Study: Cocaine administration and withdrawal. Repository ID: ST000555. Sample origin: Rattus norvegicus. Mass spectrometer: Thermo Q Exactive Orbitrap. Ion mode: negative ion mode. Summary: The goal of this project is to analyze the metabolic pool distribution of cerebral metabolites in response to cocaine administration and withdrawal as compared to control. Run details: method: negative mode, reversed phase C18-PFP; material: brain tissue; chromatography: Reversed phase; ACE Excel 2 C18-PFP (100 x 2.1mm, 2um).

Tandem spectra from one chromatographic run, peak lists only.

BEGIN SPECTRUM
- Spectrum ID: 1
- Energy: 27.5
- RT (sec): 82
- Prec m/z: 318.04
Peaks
    273.98:10000
END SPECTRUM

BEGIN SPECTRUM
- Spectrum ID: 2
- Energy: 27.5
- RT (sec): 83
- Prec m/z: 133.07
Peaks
    133.12:10000
END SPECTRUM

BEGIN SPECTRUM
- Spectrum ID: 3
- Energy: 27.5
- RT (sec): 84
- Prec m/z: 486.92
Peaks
    200.01:275
    243.06:10000
END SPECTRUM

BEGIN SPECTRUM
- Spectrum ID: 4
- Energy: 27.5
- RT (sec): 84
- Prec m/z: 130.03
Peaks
    129.96:10000
END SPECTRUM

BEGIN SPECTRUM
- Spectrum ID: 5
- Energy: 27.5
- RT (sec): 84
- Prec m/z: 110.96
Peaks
    110.94:10000
END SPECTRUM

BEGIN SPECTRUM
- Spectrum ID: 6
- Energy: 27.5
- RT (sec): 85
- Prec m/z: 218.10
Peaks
    87.94:10000
    146.03:833
END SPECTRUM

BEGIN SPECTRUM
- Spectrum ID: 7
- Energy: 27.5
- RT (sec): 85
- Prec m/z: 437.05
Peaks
    218.06:10000
END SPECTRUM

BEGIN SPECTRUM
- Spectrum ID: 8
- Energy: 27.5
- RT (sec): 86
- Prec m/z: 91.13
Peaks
    59.01:514
    70.95:956
    88.98:313
    90.96:10000
END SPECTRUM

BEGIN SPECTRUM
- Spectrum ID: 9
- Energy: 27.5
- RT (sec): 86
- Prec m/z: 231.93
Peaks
    79.93:390
    80.91:376
    151.14:782
    151.96:10000
    153.08:569
END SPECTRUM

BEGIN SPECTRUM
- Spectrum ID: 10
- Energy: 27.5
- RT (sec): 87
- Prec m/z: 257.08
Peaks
    125.00:10000
END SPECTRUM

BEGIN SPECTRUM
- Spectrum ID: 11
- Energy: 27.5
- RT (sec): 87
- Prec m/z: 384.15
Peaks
    128.97:809
    133.96:453
    134.99:10000
    136.07:324
    176.01:1891
    187.95:2471
    247.97:6680
    249.06:320
    254.06:428
    282.90:395
END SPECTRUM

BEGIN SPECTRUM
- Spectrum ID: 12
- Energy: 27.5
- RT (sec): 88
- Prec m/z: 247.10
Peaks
    118.07:10000
    127.92:5464
END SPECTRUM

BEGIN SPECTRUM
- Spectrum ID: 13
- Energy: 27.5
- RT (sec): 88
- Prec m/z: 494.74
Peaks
    247.13:10000
    258.08:460
    464.76:274
    476.06:321
    477.07:280
END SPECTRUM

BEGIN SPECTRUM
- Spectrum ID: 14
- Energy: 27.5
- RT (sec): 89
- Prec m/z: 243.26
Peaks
    156.13:234
    180.07:776
    197.99:10000
    199.14:813
    200.13:569
    201.07:1609
    225.15:213
    226.04:228
END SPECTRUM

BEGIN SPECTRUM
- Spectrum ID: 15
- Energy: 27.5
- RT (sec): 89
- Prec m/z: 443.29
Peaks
    326.11:7876
    327.18:1344
    339.19:1088
    340.22:789
    355.28:1201
    357.24:2379
    381.21:4106
    382.22:1038
    399.23:5967
    400.38:2124
    401.18:10000
    402.26:2177
    425.12:2715
    426.14:693
END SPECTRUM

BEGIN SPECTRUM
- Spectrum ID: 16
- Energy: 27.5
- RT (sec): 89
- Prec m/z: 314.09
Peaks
    151.98:10000
END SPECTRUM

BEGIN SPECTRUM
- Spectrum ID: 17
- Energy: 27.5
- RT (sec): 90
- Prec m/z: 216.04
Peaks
    79.87:1539
    80.95:1109
    136.04:10000
    137.07:909
    197.06:350
    215.91:1052
END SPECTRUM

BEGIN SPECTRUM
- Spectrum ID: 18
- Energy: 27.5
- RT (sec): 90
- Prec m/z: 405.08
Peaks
    164.97:2605
    171.19:1370
    183.01:3396
    211.93:1318
    221.15:1829
    225.17:10000
    261.18:1497
    320.12:1492
    332.17:1265
    333.28:5933
    360.26:5737
    361.92:3123
    386.05:3945
    387.23:1461
END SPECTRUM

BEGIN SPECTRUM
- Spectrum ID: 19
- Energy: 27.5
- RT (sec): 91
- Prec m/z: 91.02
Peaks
    58.97:749
    70.97:1225
    88.89:450
    90.91:10000
END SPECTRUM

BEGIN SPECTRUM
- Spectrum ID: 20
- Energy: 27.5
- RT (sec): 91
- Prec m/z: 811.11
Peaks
    405.12:10000
END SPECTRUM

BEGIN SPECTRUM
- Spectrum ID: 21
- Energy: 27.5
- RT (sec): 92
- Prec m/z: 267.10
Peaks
    134.92:10000
    136.01:251
END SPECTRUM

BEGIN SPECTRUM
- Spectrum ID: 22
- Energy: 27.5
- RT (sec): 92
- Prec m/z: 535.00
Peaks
    267.18:10000
END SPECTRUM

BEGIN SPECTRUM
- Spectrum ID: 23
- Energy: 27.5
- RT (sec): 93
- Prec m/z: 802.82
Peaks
    267.19:5845
    534.94:10000
END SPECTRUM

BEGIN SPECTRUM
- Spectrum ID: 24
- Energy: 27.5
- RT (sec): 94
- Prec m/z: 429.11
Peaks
    134.94:10000
    150.96:276
END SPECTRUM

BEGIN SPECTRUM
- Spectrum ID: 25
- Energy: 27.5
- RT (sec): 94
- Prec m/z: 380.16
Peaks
    146.01:278
    200.00:280
    263.07:493
    290.05:323
    308.14:10000
    309.23:1199
    362.11:2050
    363.23:316
END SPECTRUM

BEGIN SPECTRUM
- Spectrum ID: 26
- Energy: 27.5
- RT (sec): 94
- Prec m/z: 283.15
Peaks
    133.02:212
    150.05:10000
    150.97:2311
END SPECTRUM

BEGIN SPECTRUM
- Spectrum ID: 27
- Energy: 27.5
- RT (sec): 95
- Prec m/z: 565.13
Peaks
    282.15:10000
END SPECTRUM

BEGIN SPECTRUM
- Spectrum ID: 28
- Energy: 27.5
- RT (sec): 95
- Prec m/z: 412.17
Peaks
    128.01:824
    134.97:3252
    283.06:10000
    284.12:221
END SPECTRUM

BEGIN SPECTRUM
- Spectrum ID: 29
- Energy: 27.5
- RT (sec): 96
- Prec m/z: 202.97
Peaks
    96.82:441
    120.99:408
    123.04:4839
    123.95:417
    160.07:249
    172.91:10000
    174.01:591
    203.03:776
END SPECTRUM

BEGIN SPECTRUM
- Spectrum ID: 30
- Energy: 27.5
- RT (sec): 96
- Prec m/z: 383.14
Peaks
    221.04:10000
    222.08:547
    302.03:290
END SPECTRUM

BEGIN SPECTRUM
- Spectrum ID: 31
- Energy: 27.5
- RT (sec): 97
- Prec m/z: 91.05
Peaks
    59.02:529
    70.89:635
    88.86:372
    90.91:10000
END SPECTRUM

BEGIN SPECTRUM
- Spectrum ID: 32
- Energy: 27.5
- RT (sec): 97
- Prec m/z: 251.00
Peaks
    121.02:222
    135.00:10000
    135.93:582
    160.93:409
    232.98:326
END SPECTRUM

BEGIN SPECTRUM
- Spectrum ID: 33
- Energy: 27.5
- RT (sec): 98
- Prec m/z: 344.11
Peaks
    151.02:227
    189.94:3198
    234.03:891
    244.98:288
    258.02:308
    282.15:1592
    285.17:638
    300.12:10000
    302.07:1359
    326.18:745
END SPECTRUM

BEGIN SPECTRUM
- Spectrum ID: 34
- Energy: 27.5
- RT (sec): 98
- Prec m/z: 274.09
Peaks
    173.05:1114
    230.04:10000
END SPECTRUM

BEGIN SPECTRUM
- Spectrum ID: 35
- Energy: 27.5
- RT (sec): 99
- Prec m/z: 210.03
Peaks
    191.94:10000
END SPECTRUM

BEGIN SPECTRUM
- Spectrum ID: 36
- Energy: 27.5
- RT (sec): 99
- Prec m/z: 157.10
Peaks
    114.97:10000
    157.03:4600
END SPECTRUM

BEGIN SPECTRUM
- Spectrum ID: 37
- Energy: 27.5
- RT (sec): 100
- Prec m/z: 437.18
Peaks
    127.86:726
    167.03:522
    240.96:786
    257.19:222
    275.22:390
    290.11:1226
    308.12:3647
    309.09:337
    362.11:2654
    363.22:518
    393.23:350
    394.17:210
    419.17:10000
    420.13:2495
END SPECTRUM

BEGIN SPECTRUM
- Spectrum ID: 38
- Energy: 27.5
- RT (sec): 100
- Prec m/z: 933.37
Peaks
    743.43:711
    744.40:279
    761.42:399
    841.36:231
    897.27:430
    898.34:313
    915.34:10000
    916.42:3955
END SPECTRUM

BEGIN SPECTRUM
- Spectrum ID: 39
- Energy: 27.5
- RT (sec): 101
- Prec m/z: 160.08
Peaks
    115.97:97
    159.98:10000
END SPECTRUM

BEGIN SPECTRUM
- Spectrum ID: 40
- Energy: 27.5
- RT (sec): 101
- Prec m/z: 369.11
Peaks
    169.08:908
    181.07:1735
    199.09:6030
    202.01:5542
    211.13:728
    242.97:5762
    249.06:1892
    261.06:4468
    271.18:1919
    279.04:2020
    296.20:846
    307.09:492
    309.14:487
    352.06:10000
END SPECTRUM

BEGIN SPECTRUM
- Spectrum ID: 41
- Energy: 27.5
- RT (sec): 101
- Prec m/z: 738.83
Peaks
    352.02:446
    369.04:10000
    628.29:326
    628.90:280
END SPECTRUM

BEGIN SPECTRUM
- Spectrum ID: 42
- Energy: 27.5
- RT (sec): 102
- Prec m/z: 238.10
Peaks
    193.99:10000
    195.12:216
END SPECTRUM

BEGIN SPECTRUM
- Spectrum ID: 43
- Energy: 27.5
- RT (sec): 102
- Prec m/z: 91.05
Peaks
    58.96:623
    70.97:743
    88.98:414
    90.90:10000
END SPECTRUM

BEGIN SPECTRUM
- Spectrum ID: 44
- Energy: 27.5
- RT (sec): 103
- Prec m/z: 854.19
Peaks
    272.07:1002
    372.07:1895
    499.28:222
    501.17:5640
    502.15:368
    581.21:1599
    725.10:10000
    726.25:678
    836.19:1561
END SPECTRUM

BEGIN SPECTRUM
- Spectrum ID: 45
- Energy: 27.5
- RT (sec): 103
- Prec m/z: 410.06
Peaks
    229.13:422
    273.09:799
    290.14:10000
    349.28:591
    375.09:326
    392.27:2421
    393.13:7256
END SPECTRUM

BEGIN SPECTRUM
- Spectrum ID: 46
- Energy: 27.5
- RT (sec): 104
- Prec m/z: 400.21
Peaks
    194.06:6621
    195.06:237
    238.04:261
    283.25:417
    284.25:310
    356.06:10000
    357.21:485
    381.03:325
    382.16:212
END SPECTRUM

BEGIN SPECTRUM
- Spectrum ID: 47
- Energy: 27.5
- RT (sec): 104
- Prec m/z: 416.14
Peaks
    124.95:10000
    125.99:296
    157.92:544
    176.09:749
    218.02:372
    222.91:532
    230.09:3237
    273.09:249
    290.06:2291
    291.09:353
    372.08:288
    373.14:3591
    374.11:3242
    398.97:909
END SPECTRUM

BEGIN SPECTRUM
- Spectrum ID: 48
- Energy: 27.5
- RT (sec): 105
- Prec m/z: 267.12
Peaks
    194.00:721
    206.02:6602
    207.02:490
    223.06:1543
    249.95:10000
    251.06:912
END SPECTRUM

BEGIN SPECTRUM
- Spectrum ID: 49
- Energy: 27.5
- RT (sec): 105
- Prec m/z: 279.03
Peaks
    144.09:472
    159.96:10000
    235.14:703
    261.16:892
END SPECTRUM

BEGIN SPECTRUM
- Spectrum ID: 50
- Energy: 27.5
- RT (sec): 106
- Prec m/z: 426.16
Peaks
    129.05:327
    134.91:10000
    135.93:626
    157.95:1606
    175.94:564
    218.01:1296
    230.02:2227
    230.96:253
    282.97:444
    290.07:5962
    291.07:449
    347.19:279
    384.19:1366
    385.20:303
END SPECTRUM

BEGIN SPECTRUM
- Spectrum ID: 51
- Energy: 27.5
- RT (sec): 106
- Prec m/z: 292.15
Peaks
    100.94:480
    130.09:1333
    161.03:762
    172.08:497
    201.99:10000
    213.94:245
    232.06:897
    244.06:4180
    274.00:798
END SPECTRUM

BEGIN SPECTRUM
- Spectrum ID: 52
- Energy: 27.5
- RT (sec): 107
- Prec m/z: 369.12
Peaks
    169.09:726
    181.14:950
    199.10:3723
    202.07:2957
    211.04:604
    231.02:298
    243.02:2847
    248.99:1137
    261.10:2181
    271.10:767
    279.14:950
    296.24:531
    309.00:344
    352.06:10000
END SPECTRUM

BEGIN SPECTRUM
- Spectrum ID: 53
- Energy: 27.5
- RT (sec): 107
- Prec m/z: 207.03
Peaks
    190.06:10000
END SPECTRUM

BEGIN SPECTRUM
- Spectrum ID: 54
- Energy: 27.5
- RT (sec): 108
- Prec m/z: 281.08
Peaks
    134.92:10000
    136.03:634
    149.02:240
    191.08:643
    201.02:386
    231.08:271
    248.99:682
    262.99:890
END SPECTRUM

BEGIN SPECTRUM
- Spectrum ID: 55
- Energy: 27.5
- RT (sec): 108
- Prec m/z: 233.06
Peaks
    80.95:283
    153.05:10000
    154.01:387
END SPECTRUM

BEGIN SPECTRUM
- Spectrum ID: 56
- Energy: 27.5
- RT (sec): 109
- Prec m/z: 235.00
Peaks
    80.86:428
    98.93:301
    152.97:6943
    154.00:10000
    155.06:970
END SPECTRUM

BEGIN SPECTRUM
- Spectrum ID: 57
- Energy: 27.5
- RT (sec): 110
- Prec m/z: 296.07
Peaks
    133.01:886
    149.93:10000
    151.09:521
    164.03:561
    191.05:289
    205.96:1254
    264.11:671
    278.03:369
END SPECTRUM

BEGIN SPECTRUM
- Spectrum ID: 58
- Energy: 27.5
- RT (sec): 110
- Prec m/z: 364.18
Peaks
    217.18:305
    277.10:10000
    278.14:927
    318.97:342
END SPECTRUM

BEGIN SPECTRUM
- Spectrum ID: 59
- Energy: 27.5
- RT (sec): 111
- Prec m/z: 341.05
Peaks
    297.02:10000
END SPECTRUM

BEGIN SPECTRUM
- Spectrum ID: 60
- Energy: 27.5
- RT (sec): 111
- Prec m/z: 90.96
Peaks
    58.97:560
    70.91:856
    88.97:480
    90.89:10000
END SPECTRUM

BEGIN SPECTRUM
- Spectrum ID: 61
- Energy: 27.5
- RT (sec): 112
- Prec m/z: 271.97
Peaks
    191.96:10000
    193.01:500
END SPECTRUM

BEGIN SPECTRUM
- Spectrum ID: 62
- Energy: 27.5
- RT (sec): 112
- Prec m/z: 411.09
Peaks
    127.94:10000
    134.01:7993
    281.99:1952
END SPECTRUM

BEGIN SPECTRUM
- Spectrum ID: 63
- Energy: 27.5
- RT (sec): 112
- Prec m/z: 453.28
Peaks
    187.04:318
    213.03:369
    221.17:836
    231.07:10000
    232.10:375
    337.10:798
    343.17:368
    435.14:786
END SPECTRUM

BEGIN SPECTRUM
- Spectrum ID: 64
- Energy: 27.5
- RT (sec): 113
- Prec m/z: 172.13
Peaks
    154.02:10000
    172.09:1340
END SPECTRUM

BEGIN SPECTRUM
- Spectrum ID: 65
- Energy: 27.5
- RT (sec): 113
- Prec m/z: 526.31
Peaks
    308.03:885
    309.08:219
    379.19:424
    439.21:10000
    440.15:1742
END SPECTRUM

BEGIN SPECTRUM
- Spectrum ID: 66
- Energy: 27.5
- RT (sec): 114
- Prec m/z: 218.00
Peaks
    173.99:10000
END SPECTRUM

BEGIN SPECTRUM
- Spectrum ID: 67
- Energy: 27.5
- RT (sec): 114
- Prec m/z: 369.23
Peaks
    190.00:2842
    199.12:4561
    202.05:4717
    207.03:1328
    243.08:5771
    249.07:1747
    259.02:4180
    261.11:7476
    271.12:3228
    278.96:6416
    320.99:1250
    333.12:9321
    351.08:10000
    352.09:9932
END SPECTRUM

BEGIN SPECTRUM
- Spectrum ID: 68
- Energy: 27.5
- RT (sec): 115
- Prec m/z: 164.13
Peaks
    147.18:10000
    163.96:3066
END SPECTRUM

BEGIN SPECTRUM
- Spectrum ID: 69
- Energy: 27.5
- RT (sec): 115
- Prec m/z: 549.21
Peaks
    190.03:3181
    192.09:1194
    196.02:2277
    284.13:363
    309.03:383
    310.06:1971
    343.19:1179
    352.02:5298
    353.24:1246
    354.19:5078
    358.05:7588
    387.00:10000
    388.17:682
    490.21:576
END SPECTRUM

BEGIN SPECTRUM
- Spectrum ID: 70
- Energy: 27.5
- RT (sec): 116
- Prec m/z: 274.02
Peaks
    192.03:615
    194.14:10000
    195.05:391
END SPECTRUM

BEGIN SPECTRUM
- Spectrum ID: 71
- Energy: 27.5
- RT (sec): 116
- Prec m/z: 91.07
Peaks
    58.94:646
    71.01:727
    88.91:399
    90.93:10000
END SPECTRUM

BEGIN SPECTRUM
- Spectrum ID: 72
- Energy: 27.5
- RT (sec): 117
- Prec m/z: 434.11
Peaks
    192.00:3315
    193.07:419
    240.96:10000
    242.03:638
    271.90:249
    354.05:6558
    355.15:1190
    416.14:313
END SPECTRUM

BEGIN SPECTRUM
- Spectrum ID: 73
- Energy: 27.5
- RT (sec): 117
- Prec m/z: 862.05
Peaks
    733.12:1113
    733.98:288
    742.07:5156
    742.84:1126
    750.81:10000
    751.51:9585
    843.52:205
END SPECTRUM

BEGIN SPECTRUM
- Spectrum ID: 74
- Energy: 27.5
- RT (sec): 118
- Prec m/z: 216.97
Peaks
    79.93:757
    80.94:1577
    96.96:421
    136.93:10000
    138.09:887
    216.98:774
END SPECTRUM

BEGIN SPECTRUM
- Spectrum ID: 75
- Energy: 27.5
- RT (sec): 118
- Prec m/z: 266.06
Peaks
    133.98:10000
    222.14:226
END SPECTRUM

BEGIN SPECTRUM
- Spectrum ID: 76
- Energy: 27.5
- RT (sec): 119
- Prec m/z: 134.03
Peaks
    133.87:10000
END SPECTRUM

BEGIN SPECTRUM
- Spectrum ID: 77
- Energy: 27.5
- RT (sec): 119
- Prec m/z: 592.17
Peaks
    176.06:250
    191.99:333
    193.07:1332
    237.03:7104
    239.06:797
    354.14:1337
    401.14:495
    516.10:292
    533.09:10000
    549.25:221
    557.04:206
    573.32:439
    574.21:441
    575.11:357
END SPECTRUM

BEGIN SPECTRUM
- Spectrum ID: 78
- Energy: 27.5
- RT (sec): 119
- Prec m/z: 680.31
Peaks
    194.05:704
    221.15:1447
    281.02:311
    305.12:341
    341.04:465
    383.22:2473
    407.15:1455
    425.17:395
    485.10:10000
    486.21:1281
    634.90:261
    662.52:821
    663.36:394
    671.96:545
END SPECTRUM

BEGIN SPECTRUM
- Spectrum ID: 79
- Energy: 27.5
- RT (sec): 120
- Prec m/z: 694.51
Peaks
    426.28:316
    560.89:915
    561.52:811
    583.04:10000
    583.94:1086
    654.50:318
    663.57:4058
    664.40:860
    670.60:2356
    671.54:330
    676.52:3760
    677.33:591
    685.33:9712
    685.98:2798
END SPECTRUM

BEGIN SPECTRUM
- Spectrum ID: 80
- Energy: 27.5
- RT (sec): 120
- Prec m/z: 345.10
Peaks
    263.14:1686
    265.07:10000
    266.21:1334
END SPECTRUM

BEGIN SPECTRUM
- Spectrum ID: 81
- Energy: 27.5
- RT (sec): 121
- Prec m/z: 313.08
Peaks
    233.11:10000
    234.12:1188
END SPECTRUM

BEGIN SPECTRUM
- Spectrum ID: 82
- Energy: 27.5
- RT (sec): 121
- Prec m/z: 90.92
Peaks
    58.92:474
    70.99:941
    88.87:351
    90.90:10000
END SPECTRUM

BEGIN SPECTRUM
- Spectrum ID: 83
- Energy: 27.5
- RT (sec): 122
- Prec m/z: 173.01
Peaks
    79.97:808
    92.92:2576
    94.09:75
    108.93:219
    131.06:79
    146.01:1036
    154.01:306
    154.92:106
    172.99:10000
END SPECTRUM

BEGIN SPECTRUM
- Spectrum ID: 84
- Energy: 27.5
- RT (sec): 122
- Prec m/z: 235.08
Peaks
    73.89:836
    160.03:10000
    191.01:5674
END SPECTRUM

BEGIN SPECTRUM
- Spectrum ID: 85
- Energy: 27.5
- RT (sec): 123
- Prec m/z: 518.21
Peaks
    193.98:10000
END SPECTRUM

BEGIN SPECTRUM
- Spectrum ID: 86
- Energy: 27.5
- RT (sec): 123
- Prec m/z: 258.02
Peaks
    80.92:746
    178.00:10000
    179.12:918
END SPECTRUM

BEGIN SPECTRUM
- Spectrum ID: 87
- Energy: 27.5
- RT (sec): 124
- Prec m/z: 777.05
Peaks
    258.01:10000
    518.21:614
    540.28:231
END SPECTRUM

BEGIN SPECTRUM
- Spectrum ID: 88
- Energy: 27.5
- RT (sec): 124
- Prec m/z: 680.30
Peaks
    194.02:1288
    221.07:1587
    323.18:260
    338.10:1042
    383.26:1625
    397.25:254
    407.14:4399
    408.14:721
    409.23:288
    425.10:398
    449.05:238
    485.14:10000
    486.18:1561
    662.32:332
END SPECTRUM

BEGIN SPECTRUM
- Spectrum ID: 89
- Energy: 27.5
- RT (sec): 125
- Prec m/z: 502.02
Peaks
    178.97:1400
    262.99:241
    312.08:351
    313.36:261
    323.12:10000
    457.26:208
    482.48:239
END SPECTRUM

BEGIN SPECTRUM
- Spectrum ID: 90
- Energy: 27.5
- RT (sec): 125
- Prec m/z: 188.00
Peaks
    144.08:10000
END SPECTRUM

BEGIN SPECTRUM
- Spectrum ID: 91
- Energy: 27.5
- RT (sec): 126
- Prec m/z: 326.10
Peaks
    161.01:281
    164.04:1538
    206.19:269
    235.95:10000
    266.08:640
    278.06:5093
    308.00:431
END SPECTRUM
